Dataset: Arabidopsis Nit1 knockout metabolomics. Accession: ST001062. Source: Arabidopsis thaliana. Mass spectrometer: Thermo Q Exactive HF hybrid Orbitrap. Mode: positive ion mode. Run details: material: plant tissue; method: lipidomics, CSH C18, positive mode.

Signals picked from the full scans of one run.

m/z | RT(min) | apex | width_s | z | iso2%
284.0468 | 0.40 | 4.9e5 | 2 | - | -
303.8532 | 0.40 | 4.8e5 | 2 | - | -
229.1548 | 0.40 | 4.4e5 | 2 | - | -
416.9987 | 0.41 | 3.8e6 | 2 | 1 | -
307.8376 | 0.41 | 3.8e6 | 1 | - | -
141.9129 | 0.41 | 3.2e6 | 2 | - | -
324.8277 | 0.41 | 2.8e6 | 2 | - | -
337.8568 | 0.41 | 2.5e6 | 1 | - | -
145.1449 | 0.41 | 2.2e6 | 2 | - | -
238.9028 | 0.41 | 1.8e6 | 2 | - | -
132.1263 | 0.41 | 1.7e6 | 2 | - | -
322.8639 | 0.41 | 1.7e6 | 1 | - | -
173.1398 | 0.41 | 1.7e6 | 2 | - | -
307.1767 | 0.41 | 1.5e6 | 2 | - | -
150.0776 | 0.41 | 1.5e6 | 3 | - | -
354.8470 | 0.41 | 1.5e6 | 2 | - | -
222.9883 | 0.41 | 1.4e6 | 2 | - | -
225.8743 | 0.41 | 1.1e6 | 1 | - | -
538.1325 | 0.41 | 1.0e6 | 2 | - | -
185.0324 | 0.41 | 1.0e6 | 2 | - | -
395.1315 | 0.41 | 9.9e5 | 2 | - | -
364.0827 | 0.41 | 8.5e5 | 2 | - | -
241.1547 | 0.41 | 8.4e5 | 2 | - | -
401.0248 | 0.41 | 8.3e5 | 2 | - | -
393.1350 | 0.41 | 8.3e5 | 3 | - | -
253.8949 | 0.41 | 8.1e5 | 2 | - | -
260.1871 | 0.41 | 6.3e5 | 2 | - | -
169.0458 | 0.41 | 5.2e5 | 2 | - | -
554.9911 | 0.41 | 5.1e5 | 2 | - | -
241.9991 | 0.41 | 4.5e5 | 2 | - | -
188.0769 | 0.41 | 4.4e5 | 3 | - | -
291.1817 | 0.41 | 4.4e5 | 2 | - | -
387.8145 | 0.41 | 3.9e5 | 2 | - | -
447.0179 | 0.41 | 3.7e5 | 2 | - | -
252.8826 | 0.41 | 3.8e6 | 2 | - | -
336.8440 | 0.41 | 3.1e6 | 2 | - | -
188.1759 | 0.41 | 2.0e6 | 2 | - | -
122.9245 | 0.41 | 1.8e6 | 2 | - | -
353.8341 | 0.41 | 1.6e6 | 2 | - | -
269.8728 | 0.41 | 1.2e6 | 2 | - | -
